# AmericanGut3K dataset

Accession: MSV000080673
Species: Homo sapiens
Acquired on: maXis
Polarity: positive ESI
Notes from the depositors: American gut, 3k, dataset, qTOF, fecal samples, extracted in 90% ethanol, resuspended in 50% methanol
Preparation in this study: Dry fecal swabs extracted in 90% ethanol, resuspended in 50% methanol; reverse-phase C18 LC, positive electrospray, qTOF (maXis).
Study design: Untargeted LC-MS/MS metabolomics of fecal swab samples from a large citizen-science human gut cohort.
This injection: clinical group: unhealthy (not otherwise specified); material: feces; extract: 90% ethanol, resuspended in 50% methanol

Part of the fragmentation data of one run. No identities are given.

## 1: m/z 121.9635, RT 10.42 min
top, above 50% of base peak: [121.9656]
mid, 4-15%: [106.0647]

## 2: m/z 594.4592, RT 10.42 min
top, above 50% of base peak: [594.4521]
mid, 4-15%: [125.1328,170.0471,219.1375,342.2851,383.2664,427.4174,453.3081,532.6987,563.3001,590.9769,591.3632,591.4764,592.3760]

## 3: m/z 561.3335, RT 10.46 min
top, above 50% of base peak: [559.3806,561.3270]
high, 15-50%: [515.3135,559.5231]
mid, 4-15%: [124.0864,133.9841,168.0742,255.1570,346.2785,457.2191,457.2676,527.5244,558.4478,559.4463]

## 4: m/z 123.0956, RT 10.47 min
top, above 50% of base peak: [123.0917]
high, 15-50%: [83.0584]

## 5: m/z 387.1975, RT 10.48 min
top, above 50% of base peak: [387.1996]
high, 15-50%: [341.1930]
mid, 4-15%: [97.1026,185.0854,236.2356,245.0792,322.9647,322.9904,348.3664,350.3770,385.2604]

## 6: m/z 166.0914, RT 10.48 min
top, above 50% of base peak: [124.0862]
mid, 4-15%: [125.0611,125.0920,126.0548,148.0826,149.0895]

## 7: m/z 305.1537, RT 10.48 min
top, above 50% of base peak: [305.1580]
high, 15-50%: [212.2379]
mid, 4-15%: [91.0532,168.0367,190.0204,303.3129]
low, below 4%: [212.2159]

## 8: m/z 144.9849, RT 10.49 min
top, above 50% of base peak: [121.9659]
high, 15-50%: [131.9622]

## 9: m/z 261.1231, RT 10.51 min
top, above 50% of base peak: [207.8716,216.1394,259.1508]
high, 15-50%: [189.0840,236.9980]
